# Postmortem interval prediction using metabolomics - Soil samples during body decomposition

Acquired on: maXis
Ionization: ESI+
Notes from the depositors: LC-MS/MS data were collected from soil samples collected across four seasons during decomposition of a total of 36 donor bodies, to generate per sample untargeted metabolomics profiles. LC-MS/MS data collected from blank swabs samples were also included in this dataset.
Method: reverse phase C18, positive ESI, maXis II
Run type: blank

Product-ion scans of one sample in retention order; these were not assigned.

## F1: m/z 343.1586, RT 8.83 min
pic 341.3705 / 8
pic 341.0643 / 9
pic 298.9145 / 8
pic 164.0824 / 8
pic 163.0758 / 100
pic 163.0475 / 7
pic 163.0302 / 12
pic 105.0364 / 18

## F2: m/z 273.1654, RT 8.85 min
pic 271.1955 / 100
pic 230.2237 / 92
pic 226.2210 / 69
pic 215.1082 / 56
pic 188.9446 / 58

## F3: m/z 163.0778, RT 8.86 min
pic 163.0744 / 100
pic 105.0219 / 16

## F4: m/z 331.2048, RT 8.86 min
pic 329.1801 / 25
pic 314.9917 / 9
pic 313.1661 / 15
pic 284.7982 / 7
pic 224.9180 / 11
pic 210.0836 / 5
pic 162.9185 / 22
pic 150.0623 / 12
pic 149.0613 / 100

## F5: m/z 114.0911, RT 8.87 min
pic 114.0934 / 100
pic 114.0227 / 15

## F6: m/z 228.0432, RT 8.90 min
pic 228.0458 / 100
pic 211.0593 / 27
pic 191.0829 / 14
pic 189.1182 / 9
pic 186.1889 / 11
pic 158.9572 / 5
pic 149.0784 / 19
pic 137.1351 / 13

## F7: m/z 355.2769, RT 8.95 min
pic 353.2033 / 38
pic 353.1516 / 33
pic 353.1033 / 100
pic 338.3491 / 40
pic 222.0609 / 67
pic 90.9876 / 54

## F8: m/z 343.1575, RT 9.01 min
pic 341.3262 / 5
pic 341.2532 / 9
pic 341.1901 / 6
pic 341.0603 / 5
pic 285.8286 / 7
pic 271.1604 / 5
pic 177.0123 / 7
pic 163.0740 / 100
pic 163.0251 / 9
pic 105.0258 / 12

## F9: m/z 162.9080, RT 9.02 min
pic 162.9053 / 8
pic 106.0417 / 24
pic 105.0357 / 100

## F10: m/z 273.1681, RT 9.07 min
pic 231.1391 / 100
pic 192.0377 / 39

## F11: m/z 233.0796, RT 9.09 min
pic 233.0784 / 100
pic 217.1055 / 8
pic 190.9044 / 7
pic 190.8911 / 9

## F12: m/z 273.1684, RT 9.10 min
pic 273.1701 / 100
pic 271.1935 / 5
pic 166.0777 / 8

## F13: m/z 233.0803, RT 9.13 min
pic 197.1174 / 57
pic 191.9755 / 100
pic 175.1068 / 97

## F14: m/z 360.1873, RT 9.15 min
pic 343.1638 / 8
pic 202.1461 / 5
pic 185.0719 / 16
pic 169.8117 / 5
pic 164.0774 / 20
pic 163.0804 / 100
pic 105.0388 / 21

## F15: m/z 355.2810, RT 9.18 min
pic 355.2841 / 100
pic 353.2021 / 8
pic 319.1074 / 11
pic 283.1780 / 9
pic 222.0610 / 13
pic 216.9264 / 9

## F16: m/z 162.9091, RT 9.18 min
pic 162.9098 / 100
pic 105.0347 / 49
pic 91.0530 / 47

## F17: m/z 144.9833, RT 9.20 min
pic 144.9857 / 100
pic 131.9650 / 9
pic 122.9667 / 6
pic 121.9682 / 89
pic 121.9363 / 5
pic 103.9571 / 11

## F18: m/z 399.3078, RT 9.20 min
pic 399.3087 / 100
pic 397.3269 / 5
pic 397.2754 / 6
pic 355.9465 / 8
pic 338.1140 / 6
pic 337.1071 / 18
pic 336.8667 / 6
pic 330.9821 / 5
pic 299.1469 / 5
pic 266.0584 / 3
pic 242.2006 / 8
pic 184.8806 / 9

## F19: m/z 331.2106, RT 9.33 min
pic 329.2000 / 31
pic 329.1543 / 14
pic 329.0815 / 15
pic 315.0968 / 27
pic 312.2159 / 15
pic 302.8079 / 12
pic 289.9988 / 21
pic 218.0279 / 15
pic 150.0604 / 45
pic 150.0240 / 15
pic 149.0570 / 100
pic 149.0345 / 15

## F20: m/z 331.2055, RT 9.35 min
pic 331.2074 / 100
pic 329.2043 / 18
pic 329.1776 / 9
pic 316.0770 / 6
pic 308.8304 / 5
pic 295.0813 / 6
pic 273.1252 / 5
pic 269.2025 / 5
pic 262.8342 / 5
pic 149.0558 / 50
pic 136.0325 / 3
pic 89.0565 / 5

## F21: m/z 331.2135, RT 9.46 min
pic 331.2095 / 100
pic 329.1999 / 9
pic 315.1235 / 8
pic 295.1873 / 5
pic 289.1542 / 5
pic 284.8171 / 5
pic 241.8102 / 7
pic 163.9084 / 7
pic 150.0998 / 2
pic 150.0663 / 6
pic 149.0643 / 27

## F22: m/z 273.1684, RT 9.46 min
pic 271.2041 / 100
pic 205.0002 / 59

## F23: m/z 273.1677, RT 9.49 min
pic 273.1685 / 100
pic 237.1197 / 7

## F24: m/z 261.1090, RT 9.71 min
pic 261.1063 / 100
pic 90.9775 / 14

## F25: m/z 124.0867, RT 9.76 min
pic 124.0852 / 100
pic 83.0651 / 21

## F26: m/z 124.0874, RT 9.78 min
pic 124.0877 / 100
pic 124.0515 / 5
pic 123.9669 / 18
pic 123.0913 / 8

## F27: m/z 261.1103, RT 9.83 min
pic 245.1782 / 100
pic 211.3521 / 32
pic 203.0630 / 100

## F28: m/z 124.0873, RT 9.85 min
pic 124.0869 / 100
pic 124.0314 / 11
pic 123.9686 / 3
pic 123.9258 / 4
pic 123.0783 / 3

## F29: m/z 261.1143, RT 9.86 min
pic 259.1374 / 68
pic 256.8907 / 100
pic 205.0815 / 56
pic 74.8824 / 73

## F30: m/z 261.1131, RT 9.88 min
pic 261.1136 / 100
pic 259.0841 / 15
pic 90.9809 / 8

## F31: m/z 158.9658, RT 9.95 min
pic 158.9620 / 8
pic 148.9494 / 9
pic 90.9775 / 100

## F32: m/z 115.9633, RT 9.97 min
pic 115.9669 / 100
pic 108.9628 / 13
pic 106.8685 / 30
pic 97.9617 / 25
pic 92.9497 / 17
pic 77.9441 / 19

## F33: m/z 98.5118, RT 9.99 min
pic 97.0102 / 89
pic 92.9521 / 100

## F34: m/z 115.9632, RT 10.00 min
pic 115.9636 / 85
pic 113.9641 / 72
pic 111.9460 / 100
pic 105.9305 / 52
pic 97.9379 / 87
pic 92.9406 / 92
pic 91.9998 / 97

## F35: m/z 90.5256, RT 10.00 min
pic 87.4969 / 81
pic 87.0067 / 100
pic 83.9359 / 39
